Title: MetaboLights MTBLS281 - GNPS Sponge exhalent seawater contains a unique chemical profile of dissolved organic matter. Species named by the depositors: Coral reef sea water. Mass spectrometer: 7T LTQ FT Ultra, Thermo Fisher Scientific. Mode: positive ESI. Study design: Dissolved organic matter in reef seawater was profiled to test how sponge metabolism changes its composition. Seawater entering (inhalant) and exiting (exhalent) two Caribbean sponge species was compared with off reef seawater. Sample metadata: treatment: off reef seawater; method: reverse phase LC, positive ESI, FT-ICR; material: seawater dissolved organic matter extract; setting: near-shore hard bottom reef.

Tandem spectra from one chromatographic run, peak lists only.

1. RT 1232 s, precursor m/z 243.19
[156.9204, 3.8]
[173.1241, 3.9]
[187.0984, 4.6]
[197.2163, 5.7]
[197.9699, 5.7]
[201.1983, 8.3]
[207.0326, 7.6]
[215.0784, 9.7]
[225.0232, 100.0]
[226.0569, 10.0]

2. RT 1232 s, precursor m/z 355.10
[173.0675, 13.0]
[174.0434, 22.0]
[191.0565, 10.4]
[192.0982, 13.6]
[209.0873, 15.4]
[210.1213, 24.8]
[319.1139, 6.1]
[336.1205, 12.0]
[337.0645, 100.0]
[337.9874, 69.2]

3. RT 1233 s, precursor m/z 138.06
[55.9477, 3.5]
[70.9448, 2.4]
[83.0800, 11.7]
[94.9472, 2.4]
[95.9295, 100.0]
[96.8817, 43.3]
[110.0288, 33.9]
[111.1529, 4.7]
[119.8665, 18.3]
[123.1321, 2.4]

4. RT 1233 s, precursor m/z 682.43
[518.3239, 24.5]
[555.3387, 66.3]
[603.6281, 31.5]
[609.8901, 25.5]
[620.4568, 29.2]
[637.3571, 32.3]
[646.5450, 60.5]
[663.3773, 41.5]
[664.2510, 100.0]
[665.0223, 87.6]

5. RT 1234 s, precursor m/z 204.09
[125.9192, 67.7]
[137.9102, 11.3]
[143.9462, 3.4]
[160.0487, 5.0]
[161.0936, 4.9]
[162.1326, 10.6]
[168.0688, 41.3]
[176.1348, 7.3]
[186.0254, 100.0]
[187.1395, 5.0]

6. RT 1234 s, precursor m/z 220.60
[133.1577, 10.6]
[161.0994, 100.0]
[175.0809, 16.4]
[177.1658, 7.6]
[179.0781, 23.7]
[185.1030, 11.2]
[193.0847, 7.3]
[202.0153, 28.2]
[203.0681, 38.7]
[204.2075, 9.1]

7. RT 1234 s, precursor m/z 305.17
[241.1785, 5.7]
[243.2270, 4.8]
[245.1853, 4.7]
[259.1282, 19.4]
[260.1962, 4.9]
[269.3333, 10.7]
[277.0841, 9.6]
[286.1575, 12.0]
[287.0590, 100.0]
[288.1678, 10.0]

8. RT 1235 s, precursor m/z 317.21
[189.1579, 26.1]
[233.1234, 9.8]
[253.0495, 6.4]
[257.0470, 5.9]
[271.1687, 14.5]
[273.2288, 5.7]
[275.2225, 6.0]
[281.1889, 7.8]
[289.1999, 6.4]
[299.1006, 100.0]

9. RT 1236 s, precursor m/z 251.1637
[173.1439, 5.1]
[181.0201, 11.5]
[182.0589, 100.0]
[191.1990, 6.3]
[195.0022, 4.9]
[205.1441, 6.6]
[209.1495, 4.4]
[223.0708, 3.9]
[233.1535, 27.5]
[234.0693, 4.7]

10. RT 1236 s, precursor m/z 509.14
[226.0717, 36.5]
[255.1092, 35.4]
[381.1984, 36.6]
[463.1149, 37.9]
[464.3386, 19.1]
[471.2117, 14.3]
[472.3351, 21.6]
[473.1744, 37.9]
[490.1594, 27.6]
[491.1425, 100.0]

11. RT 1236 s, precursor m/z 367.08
[240.9153, 5.3]
[306.9779, 5.2]
[320.1591, 21.2]
[321.1354, 22.5]
[331.1371, 22.8]
[334.8021, 8.0]
[339.0087, 7.0]
[348.2494, 44.5]
[349.1423, 100.0]
[350.1917, 6.6]

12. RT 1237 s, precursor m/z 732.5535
[529.2327, 19.1]
[548.4545, 29.3]
[550.1275, 32.2]
[652.2563, 12.7]
[669.7093, 25.8]
[678.8520, 13.2]
[688.3547, 35.6]
[696.5806, 22.7]
[714.3425, 100.0]
[715.1679, 20.4]

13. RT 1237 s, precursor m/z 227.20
[95.0484, 5.7]
[99.0286, 3.8]
[109.0347, 3.7]
[127.0874, 4.5]
[134.9883, 3.4]
[149.0381, 3.1]
[151.0465, 3.4]
[191.1000, 100.0]
[199.1818, 4.8]
[209.0314, 29.7]

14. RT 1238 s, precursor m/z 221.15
[133.0555, 15.4]
[161.0313, 100.0]
[163.1724, 9.8]
[165.0554, 12.2]
[175.0534, 19.3]
[177.1885, 14.8]
[179.0509, 24.4]
[192.9809, 22.7]
[203.0249, 86.7]
[204.0855, 18.5]

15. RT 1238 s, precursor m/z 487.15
[359.1999, 10.0]
[423.1988, 6.2]
[425.3878, 4.6]
[427.3961, 6.3]
[441.4050, 8.7]
[443.3747, 8.3]
[450.2742, 5.9]
[451.2031, 17.7]
[468.2408, 34.0]
[469.1624, 100.0]

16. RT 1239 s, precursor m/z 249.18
[175.1755, 5.2]
[191.0876, 5.5]
[203.1631, 16.1]
[204.0546, 7.0]
[207.1098, 8.9]
[213.1535, 7.6]
[217.1551, 9.4]
[221.0893, 23.5]
[231.1071, 100.0]
[232.0396, 12.4]

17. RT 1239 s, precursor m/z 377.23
[313.2191, 6.9]
[317.1513, 12.1]
[330.3463, 6.3]
[331.1194, 10.0]
[331.9062, 5.7]
[333.1156, 9.0]
[341.2619, 11.4]
[358.2365, 12.8]
[359.1300, 100.0]
[360.1854, 8.5]

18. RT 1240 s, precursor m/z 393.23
[265.1600, 6.8]
[318.9923, 7.9]
[333.1240, 7.4]
[347.1011, 23.5]
[348.0742, 6.4]
[357.1881, 21.0]
[365.2423, 12.5]
[375.1194, 100.0]
[376.1382, 8.7]
[393.2341, 21.6]

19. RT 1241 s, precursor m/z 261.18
[97.9610, 19.0]
[114.9401, 23.3]
[126.0257, 35.8]
[179.0469, 22.0]
[185.0907, 100.0]
[197.0729, 59.4]
[198.1381, 81.3]
[215.1405, 38.0]
[219.0412, 24.6]
[243.1207, 92.9]

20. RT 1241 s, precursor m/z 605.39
[459.1164, 10.0]
[477.1002, 12.4]
[545.4436, 56.5]
[546.4173, 11.2]
[547.3218, 7.2]
[559.1617, 8.9]
[569.0762, 23.8]
[587.1603, 62.1]
[588.1573, 6.5]
[605.3879, 100.0]

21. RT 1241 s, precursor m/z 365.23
[301.1407, 7.8]
[305.2141, 9.6]
[311.1822, 7.8]
[319.1335, 18.8]
[320.2697, 11.5]
[321.1837, 9.0]
[329.0399, 17.7]
[337.0170, 8.4]
[347.0447, 100.0]
[348.0326, 12.3]

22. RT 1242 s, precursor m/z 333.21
[233.1293, 3.6]
[269.0863, 5.6]
[271.2817, 4.7]
[273.0847, 7.6]
[279.1125, 4.8]
[287.2473, 19.2]
[297.1103, 19.6]
[303.1975, 3.4]
[305.2893, 3.8]
[315.1185, 100.0]

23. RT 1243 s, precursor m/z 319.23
[191.0438, 6.2]
[205.0857, 4.0]
[257.1924, 4.2]
[259.1037, 4.4]
[261.1629, 5.7]
[262.9794, 4.9]
[273.3063, 13.6]
[275.2890, 4.8]
[283.1484, 12.5]
[301.2197, 100.0]

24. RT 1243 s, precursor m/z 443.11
[297.0313, 14.4]
[315.1642, 20.3]
[367.0228, 7.8]
[383.0096, 10.8]
[396.9557, 13.9]
[399.3174, 13.9]
[407.2948, 25.3]
[424.1484, 32.3]
[425.1323, 100.0]
[426.0623, 11.0]

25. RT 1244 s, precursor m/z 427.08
[268.9868, 9.9]
[299.1824, 12.7]
[369.0663, 9.0]
[371.0326, 26.5]
[381.1413, 18.7]
[382.2815, 9.4]
[383.2975, 10.3]
[391.3029, 18.8]
[408.2337, 23.5]
[409.1583, 100.0]

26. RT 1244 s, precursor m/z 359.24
[299.1733, 8.0]
[303.0510, 6.6]
[312.1520, 6.8]
[313.2248, 22.8]
[314.3357, 9.1]
[315.2626, 7.4]
[323.2509, 8.6]
[340.1789, 9.4]
[341.1289, 100.0]
[342.0458, 16.1]

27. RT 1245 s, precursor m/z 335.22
[222.9805, 7.1]
[260.9713, 5.3]
[275.2040, 8.7]
[289.2103, 16.6]
[291.2135, 4.5]
[299.0635, 16.0]
[303.1403, 7.5]
[307.0862, 5.5]
[317.1516, 100.0]
[318.1287, 4.9]

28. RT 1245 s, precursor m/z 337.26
[255.1711, 4.5]
[273.1536, 5.7]
[275.2624, 4.9]
[277.1152, 5.0]
[283.1511, 4.8]
[291.2100, 13.1]
[292.1971, 6.9]
[295.8717, 5.4]
[301.1661, 12.3]
[319.0451, 100.0]

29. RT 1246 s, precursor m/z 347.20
[155.0051, 6.7]
[172.9983, 11.0]
[247.1401, 7.2]
[287.1622, 14.3]
[301.1261, 12.7]
[305.2565, 7.1]
[311.1735, 21.1]
[328.3461, 8.5]
[329.1435, 100.0]
[330.0580, 6.9]

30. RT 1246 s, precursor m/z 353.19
[293.0355, 5.6]
[307.2651, 10.3]
[308.0314, 4.2]
[317.0991, 21.2]
[318.1718, 4.6]
[321.1613, 6.2]
[325.2577, 10.2]
[334.2906, 5.1]
[335.0970, 100.0]
[335.9974, 18.7]
